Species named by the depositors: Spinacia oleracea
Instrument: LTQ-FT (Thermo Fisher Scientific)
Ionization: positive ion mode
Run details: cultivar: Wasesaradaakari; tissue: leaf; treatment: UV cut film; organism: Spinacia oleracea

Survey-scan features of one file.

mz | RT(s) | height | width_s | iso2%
552.820 | 449 | 1.4e4 | 15 | -
425.250 | 449 | 1.0e4 | 7 | -
1219.780 | 449 | 8.5e3 | 11 | -
540.613 | 451 | 1.7e4 | 27 | -
614.246 | 451 | 1.6e4 | 22 | -
702.267 | 457 | 1.6e4 | 28 | -
263.017 | 459 | 1.1e4 | 17 | -
502.564 | 459 | 1.0e4 | 13 | -
691.007 | 461 | 1.5e4 | 13 | -
614.231 | 461 | 1.5e4 | 19 | -
394.865 | 461 | 1.1e4 | 11 | -
425.241 | 461 | 1.0e4 | 22 | -
460.679 | 461 | 9.7e3 | 27 | -
921.337 | 461 | 8.8e3 | 17 | -
981.977 | 463 | 1.1e4 | 25 | -
236.184 | 463 | 8.6e3 | 13 | -
379.039 | 467 | 1.8e4 | 313 | -
552.813 | 467 | 1.2e4 | 13 | -
789.722 | 467 | 1.1e4 | 23 | -
502.558 | 467 | 8.0e3 | 29 | -
350.117 | 468 | 1.7e4 | 30 | -
981.476 | 468 | 9.3e3 | 35 | -
236.184 | 472 | 1.1e4 | 11 | -
556.139 | 476 | 1.9e4 | 9 | -
449.631 | 476 | 1.4e4 | 15 | -
308.081 | 478 | 1.9e4 | 8 | -
552.846 | 478 | 1.6e4 | 12 | -
540.947 | 478 | 1.3e4 | 12 | -
394.893 | 478 | 1.2e4 | 14 | -
308.001 | 478 | 7.9e3 | 9 | -
153.542 | 479 | 2.6e4 | 5 | -
691.019 | 479 | 1.8e4 | 8 | -
350.117 | 479 | 1.7e4 | 8 | -
614.240 | 479 | 1.6e4 | 31 | -
552.820 | 479 | 1.6e4 | 19 | -
789.734 | 479 | 1.6e4 | 19 | -
394.878 | 479 | 1.1e4 | 17 | -
711.128 | 479 | 1.1e4 | 7 | -
955.278 | 479 | 1.0e4 | 5 | -
102.362 | 479 | 9.5e3 | 7 | -
425.253 | 479 | 8.6e3 | 23 | -
153.542 | 481 | 2.8e4 | 7 | -
691.038 | 481 | 2.6e4 | 6 | -
614.259 | 481 | 2.5e4 | 8 | -
552.831 | 481 | 2.1e4 | 14 | -
395.100 | 481 | 1.9e4 | 7 | -
649.200 | 481 | 1.7e4 | 8 | -
394.883 | 481 | 1.7e4 | 18 | -
419.110 | 481 | 1.6e4 | 7 | -
1105.631 | 481 | 1.6e4 | 33 | -
425.258 | 481 | 1.4e4 | 12 | -
425.250 | 481 | 1.3e4 | 10 | -
368.558 | 481 | 1.0e4 | 18 | -
306.580 | 481 | 9.7e3 | 7 | -
502.565 | 481 | 9.1e3 | 33 | -
478.133 | 481 | 8.7e3 | 7 | -
309.998 | 481 | 8.1e3 | 47 | -
1139.655 | 482 | 2.2e4 | 162 | -
614.247 | 482 | 1.9e4 | 19 | -
502.569 | 482 | 1.2e4 | 7 | -
394.875 | 482 | 1.2e4 | 27 | -
460.687 | 482 | 1.1e4 | 16 | -
691.030 | 484 | 2.0e4 | 12 | -
921.369 | 484 | 1.3e4 | 16 | -
360.150 | 486 | 2.5e4 | 7 | -
307.586 | 488 | 1.6e4 | 14 | -
350.117 | 491 | 1.6e4 | 13 | -
691.005 | 491 | 1.0e4 | 15 | -
552.808 | 491 | 8.1e3 | 17 | -
249.206 | 499 | 8.6e3 | 22 | -
691.037 | 503 | 1.5e4 | 20 | -
789.757 | 503 | 1.2e4 | 26 | -
425.259 | 503 | 9.5e3 | 10 | -
502.580 | 503 | 9.1e3 | 24 | -
350.117 | 505 | 1.4e4 | 16 | -
921.395 | 505 | 8.0e3 | 12 | -
691.052 | 507 | 1.3e4 | 12 | -
614.269 | 507 | 1.1e4 | 16 | -
249.206 | 511 | 1.0e4 | 24 | -
394.884 | 513 | 9.3e3 | 22 | -
425.261 | 513 | 8.3e3 | 14 | -
540.947 | 515 | 1.6e4 | 39 | -
552.833 | 515 | 1.2e4 | 14 | -
350.117 | 517 | 1.5e4 | 30 | -
789.786 | 521 | 8.0e3 | 16 | -
691.048 | 525 | 1.1e4 | 20 | -
541.283 | 525 | 9.3e3 | 10 | -
236.184 | 527 | 9.5e3 | 18 | -
552.850 | 529 | 1.0e4 | 24 | -
614.275 | 533 | 1.2e4 | 8 | -
552.827 | 535 | 1.0e4 | 26 | -
614.241 | 537 | 1.4e4 | 16 | -
552.819 | 537 | 1.2e4 | 12 | -
394.875 | 537 | 9.6e3 | 10 | -
425.252 | 537 | 8.4e3 | 20 | -
691.033 | 539 | 1.5e4 | 28 | -
249.206 | 539 | 9.2e3 | 26 | -
614.259 | 543 | 1.3e4 | 24 | -
307.084 | 543 | 9.4e3 | 16 | -
394.884 | 543 | 8.7e3 | 16 | -
